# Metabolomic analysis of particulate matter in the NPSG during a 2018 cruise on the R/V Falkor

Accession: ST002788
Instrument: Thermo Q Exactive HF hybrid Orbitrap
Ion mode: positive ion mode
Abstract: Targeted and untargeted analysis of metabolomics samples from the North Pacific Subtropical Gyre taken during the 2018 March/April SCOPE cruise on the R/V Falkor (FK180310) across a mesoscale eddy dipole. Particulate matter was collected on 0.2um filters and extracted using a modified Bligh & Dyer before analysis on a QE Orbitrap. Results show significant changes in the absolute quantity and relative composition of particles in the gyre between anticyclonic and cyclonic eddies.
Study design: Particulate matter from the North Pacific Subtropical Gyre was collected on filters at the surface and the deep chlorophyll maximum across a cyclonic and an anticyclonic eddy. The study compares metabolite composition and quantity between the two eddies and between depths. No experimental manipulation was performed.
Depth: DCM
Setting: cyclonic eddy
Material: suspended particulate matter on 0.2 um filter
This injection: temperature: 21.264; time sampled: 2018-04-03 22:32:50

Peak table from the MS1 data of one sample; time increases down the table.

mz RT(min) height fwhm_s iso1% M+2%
279.159 9.89 3.8e4 5 - -
239.128 9.90 1.1e5 420 - -
106.087 9.90 1.0e5 193 - -
148.106 9.90 8.3e4 114 - -
169.134 9.90 7.2e4 200 - -
133.101 9.90 7.1e4 203 - -
98.069 9.90 7.1e4 198 - -
110.027 9.90 7.1e4 14 - -
210.113 9.90 5.8e4 319 - -
225.123 9.90 4.1e4 17 - -
295.190 9.90 4.0e4 23 - -
143.045 9.92 5.0e4 12 - -
148.061 9.92 4.6e4 11 - -
96.089 9.92 4.2e4 10 - -
122.072 9.92 3.5e4 14 - -
167.107 9.94 1.8e5 476 - -
301.165 9.94 8.2e4 203 - -
151.087 9.94 7.9e4 169 - -
131.082 9.94 5.1e4 165 - -
221.117 9.94 4.2e4 95 - -
193.122 9.95 1.5e5 167 - -
194.118 9.95 1.5e5 655 - -
276.144 9.95 1.4e5 199 - -
264.144 9.95 1.2e5 164 - -
209.117 9.95 1.1e5 380 - -
151.075 9.95 1.0e5 346 - -
223.133 9.95 8.7e4 305 - -
258.134 9.95 7.9e4 191 - -
180.102 9.95 7.9e4 314 - -
126.041 9.95 7.6e4 190 - -
203.092 9.95 6.8e4 55 - -
173.117 9.95 5.0e4 192 - -
224.128 9.95 4.9e4 169 - -
286.113 9.97 1.2e5 12 - -
131.070 9.97 9.9e4 195 - -
186.113 9.97 9.1e4 206 - -
306.155 9.97 8.0e4 201 - -
152.107 9.97 6.2e4 295 - -
297.170 9.97 5.7e4 326 - -
85.029 9.97 5.5e4 33 - -
448.254 9.97 3.8e4 13 - -
202.108 10.00 2.2e5 17 - -
179.107 10.00 2.2e5 420 - -
153.055 10.00 1.6e5 167 - -
320.207 10.00 1.5e5 191 - -
241.144 10.00 1.3e5 442 - -
285.030 10.00 1.1e5 44 - -
212.128 10.00 9.3e4 298 - -
174.113 10.00 9.2e4 195 - -
394.244 10.00 7.7e4 98 - -
350.181 10.00 6.7e4 163 - -
316.175 10.00 5.6e4 320 - -
291.069 10.00 4.8e4 7 - -
165.114 10.00 4.8e4 184 - -
424.254 10.00 4.7e4 32 - -
274.129 10.00 4.4e4 13 - -
210.072 10.00 4.1e4 7 - -
113.060 10.01 2.8e5 203 - -
125.060 10.01 2.2e5 204 - -
139.095 10.01 2.1e5 404 - -
262.165 10.01 2.1e5 193 - -
234.134 10.01 1.9e5 196 - -
248.149 10.01 1.9e5 205 - -
165.091 10.01 1.8e5 420 - -
292.175 10.01 1.7e5 196 - -
306.191 10.01 1.7e5 190 - -
199.097 10.01 1.7e5 315 - -
146.081 10.01 1.7e5 147 - -
195.138 10.01 1.6e5 403 - -
322.186 10.01 1.6e5 189 - -
380.228 10.01 1.6e5 162 - -
188.128 10.01 1.4e5 512 - -
170.118 10.01 1.4e5 422 - -
201.112 10.01 1.3e5 195 - -
101.071 10.01 1.1e5 18 - -
217.107 10.01 1.1e5 204 - -
290.196 10.01 1.0e5 163 - -
274.165 10.01 9.9e4 365 - -
213.149 10.01 9.5e4 420 - -
261.056 10.01 9.1e4 10 - -
171.076 10.01 9.0e4 13 - -
129.091 10.01 8.8e4 194 - -
269.138 10.01 8.8e4 224 - -
352.233 10.01 8.6e4 186 - -
218.102 10.01 7.2e4 83 - -
302.160 10.01 7.1e4 164 - -
408.259 10.01 6.3e4 61 - -
266.160 10.01 6.0e4 189 - -
127.112 10.01 5.7e4 202 - -
102.055 10.01 5.7e4 43 - -
313.165 10.01 5.5e4 198 - -
318.155 10.01 5.2e4 39 - -
143.107 10.01 5.0e4 192 - -
331.175 10.01 4.3e4 21 - -
344.207 10.01 3.5e4 6 - -
141.001 10.01 3.4e4 7 - -
336.202 10.03 2.7e5 191 - -
334.186 10.03 2.5e5 200 - -
278.160 10.03 2.2e5 191 - -
124.076 10.03 2.0e5 392 - -
290.160 10.03 2.0e5 346 - -
318.191 10.03 2.0e5 212 - -
171.065 10.03 1.8e5 195 - -
304.175 10.03 1.6e5 199 - -
133.061 10.03 1.6e5 4 - -
215.128 10.03 1.5e5 207 - -
119.086 10.03 1.3e5 397 - -
392.228 10.03 1.2e5 196 - -
373.094 10.03 1.0e5 39 - -
135.081 10.03 9.4e4 203 - -
232.118 10.03 8.3e4 76 - -
366.212 10.03 7.8e4 64 - -
302.196 10.03 7.8e4 197 - -
364.197 10.03 7.7e4 190 - -
246.134 10.03 7.6e4 62 - -
420.259 10.03 6.9e4 162 - -
406.244 10.03 6.5e4 145 - -
242.139 10.03 6.1e4 144 - -
410.239 10.03 6.1e4 115 - -
187.144 10.03 5.7e4 79 - -
266.223 10.03 5.5e4 360 - -
360.201 10.03 5.3e4 162 - -
166.098 10.03 5.1e4 198 - -
327.180 10.03 5.1e4 161 - -
346.186 10.03 5.0e4 137 - -
404.228 10.03 4.8e4 42 - -
357.191 10.03 4.2e4 30 - -
274.201 10.03 4.1e4 35 - -
376.197 10.03 4.1e4 40 - -
286.165 10.03 4.1e4 7 - -
193.086 10.03 3.9e4 16 - -
220.154 10.03 3.8e4 7 - -
392.264 10.03 3.7e4 9 - -
299.185 10.03 3.7e4 11 - -
276.181 10.04 1.1e5 192 - -
168.044 10.04 8.7e4 22 - -
280.176 10.04 6.5e4 189 - -
163.075 10.04 6.2e4 303 - -
360.238 10.04 5.1e4 59 - -
438.270 10.04 4.8e4 38 - -
450.270 10.04 4.3e4 26 - -
192.102 10.04 4.0e4 5 - -
81.071 10.06 1.0e5 195 - -
138.055 10.06 4.7e4 43 - -
101.060 10.07 2.3e5 199 - -
365.106 10.07 1.5e5 12 - -
378.212 10.07 1.5e5 192 - -
350.217 10.07 1.2e5 188 - -
337.153 10.07 1.1e5 12 - -
151.070 10.07 1.0e5 12 - -
413.110 10.07 6.1e4 9 - -
166.071 10.07 5.5e4 185 - -
332.170 10.07 5.4e4 193 - -
191.107 10.07 5.1e4 347 - -
282.118 10.09 2.9e5 11 - -
376.142 10.09 1.8e5 12 - -
371.187 10.09 1.7e5 13 - -
107.086 10.09 1.6e5 476 - -
360.150 10.09 1.5e5 12 - -
308.170 10.09 1.3e5 191 - -
348.202 10.09 1.3e5 191 - -
189.087 10.09 1.1e5 12 - -
271.154 10.09 9.1e4 198 - -
255.159 10.09 8.9e4 379 - -
292.139 10.09 8.3e4 69 - -
334.222 10.09 7.7e4 189 - -
368.228 10.09 7.5e4 44 - -
143.070 10.09 7.1e4 289 - -
333.129 10.09 6.6e4 18 - -
251.128 10.09 6.5e4 303 - -
87.056 10.09 6.5e4 43 - -
416.216 10.09 6.4e4 5 - -
313.045 10.09 6.4e4 44 - -
422.239 10.09 6.3e4 48 - -
269.175 10.09 6.2e4 343 - -
310.186 10.09 5.6e4 54 - -
149.133 10.09 5.4e4 206 - -
390.249 10.09 5.4e4 99 - -
186.107 10.09 5.4e4 8 - -
396.223 10.09 5.2e4 28 - -
90.092 10.09 5.2e4 5 - -
244.118 10.09 5.0e4 83 - -
152.057 10.09 4.6e4 23 - -
136.076 10.09 4.5e4 43 - -
145.050 10.09 4.3e4 17 - -
83.086 10.09 4.2e4 37 - -
159.077 10.09 3.8e4 18 - -
134.081 10.09 3.5e4 11 - -
133.061 10.10 3.0e5 14 - -
324.202 10.10 1.4e5 187 - -
167.071 10.10 1.3e5 290 - -
89.042 10.10 1.1e5 15 - -
102.046 10.10 1.1e5 13 - -
352.197 10.10 8.0e4 80 - -
308.207 10.10 5.9e4 144 - -
175.112 10.10 5.1e4 335 - -
390.212 10.10 5.1e4 159 - -
154.123 10.10 4.9e4 203 - -
106.066 10.10 3.6e4 16 - -
63.064 10.12 1.9e5 44 - -
